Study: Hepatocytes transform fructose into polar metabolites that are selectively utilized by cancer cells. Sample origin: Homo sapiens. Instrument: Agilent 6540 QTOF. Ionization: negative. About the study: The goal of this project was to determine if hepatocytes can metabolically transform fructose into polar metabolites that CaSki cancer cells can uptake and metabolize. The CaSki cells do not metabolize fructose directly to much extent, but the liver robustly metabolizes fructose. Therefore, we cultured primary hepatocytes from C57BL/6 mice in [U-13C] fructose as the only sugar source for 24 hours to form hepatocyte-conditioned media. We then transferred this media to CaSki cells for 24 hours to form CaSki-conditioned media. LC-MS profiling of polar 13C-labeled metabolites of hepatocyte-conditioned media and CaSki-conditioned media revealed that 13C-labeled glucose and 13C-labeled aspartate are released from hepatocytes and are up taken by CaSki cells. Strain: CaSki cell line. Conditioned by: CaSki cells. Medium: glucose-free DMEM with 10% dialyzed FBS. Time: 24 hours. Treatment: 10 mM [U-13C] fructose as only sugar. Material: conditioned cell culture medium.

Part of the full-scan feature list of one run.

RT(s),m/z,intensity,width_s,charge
199,338.999,2.5e3,13,-
199,468.044,2.2e3,11,1
199,228.994,2.0e3,14,-
199,452.068,2.0e3,6,-
200,150.012,4.0e4,12,1
200,165.994,8.7e3,15,-
200,430.088,5.1e3,8,-
200,317.020,5.0e3,11,-
200,213.021,3.3e3,20,-
200,91.038,2.4e3,11,-
200,168.027,2.0e3,11,-
203,374.125,2.4e3,9,-
208,145.030,3.2e3,5,-
208,315.101,3.2e3,12,1
209,144.032,2.6e4,11,-
209,126.021,3.7e3,11,-
209,153.033,2.9e3,11,-
211,248.060,2.3e3,11,-
211,204.069,2.3e3,11,-
212,164.074,2.5e5,11,1
212,351.136,4.1e3,10,1
213,166.066,3.1e3,8,-
213,176.006,2.8e3,12,-
213,204.066,2.7e3,10,-
213,248.057,2.2e3,16,-
215,72.993,6.4e3,136,-
215,184.969,2.7e3,37,-
216,142.017,2.3e3,114,-
217,60.993,3.9e4,11,-
217,59.025,3.2e4,9,-
217,103.017,2.9e4,10,-
217,182.934,1.5e4,102,-
218,96.976,3.0e3,69,-
218,187.076,2.4e3,19,-
219,146.048,4.8e3,15,-
226,200.944,2.1e3,27,-
232,204.916,5.4e3,91,-
233,138.944,2.7e3,98,-
237,145.063,2.6e3,11,-
242,130.089,3.0e5,15,1
243,699.611,3.0e3,17,1
243,299.142,2.8e3,16,-
243,214.073,2.2e3,18,-
244,137.037,5.4e3,18,-
244,200.941,2.0e3,35,-
245,283.167,3.5e3,17,-
245,216.101,2.4e3,23,-
246,155.049,2.5e3,20,-
251,117.049,1.9e3,23,-
252,166.057,4.5e3,98,-
252,284.271,2.1e3,155,-
257,151.028,2.6e4,15,1
257,256.240,2.3e3,65,-
260,178.075,2.0e3,14,-
262,195.046,9.4e3,38,1
265,171.070,3.3e3,26,-
270,294.986,3.2e3,179,-
273,130.089,2.6e5,18,1
274,299.142,2.6e3,18,1
274,283.167,2.0e3,19,-
275,149.997,2.9e4,177,-
275,230.047,2.5e3,26,-
275,260.900,2.0e3,9,-
275,200.942,2.0e3,16,-
277,142.919,2.1e3,26,-
278,140.923,2.6e3,25,-
281,198.908,6.4e3,85,-
281,220.890,4.2e3,91,-
286,162.952,2.8e3,102,-
287,160.952,2.9e4,109,-
287,182.988,4.5e3,129,-
289,72.970,3.4e3,116,-
290,116.961,4.8e4,111,1
290,260.897,2.0e3,10,-
295,148.046,2.9e3,14,-
297,256.240,2.5e3,72,-
300,123.904,3.9e3,27,-
302,346.875,7.2e3,20,-
302,348.872,5.6e3,20,-
302,162.954,2.4e3,10,-
303,125.901,3.2e3,28,-
306,241.042,2.1e3,11,-
310,203.085,3.0e4,23,1
310,118.958,5.8e3,97,-
310,150.999,2.1e3,12,-
313,74.962,4.4e3,54,-
314,136.923,4.1e3,70,-
315,169.837,2.7e3,33,-
316,239.061,3.0e3,7,1
316,167.839,2.2e3,30,-
317,195.044,2.0e3,37,-
318,221.056,2.2e4,21,-
318,223.053,7.9e3,23,-
318,134.891,6.8e3,22,-
319,130.961,7.8e3,25,-
319,256.064,3.0e3,25,1
319,136.888,2.7e3,45,-
321,132.956,4.2e3,14,-
322,293.179,5.4e3,189,-
325,239.063,3.7e3,25,-
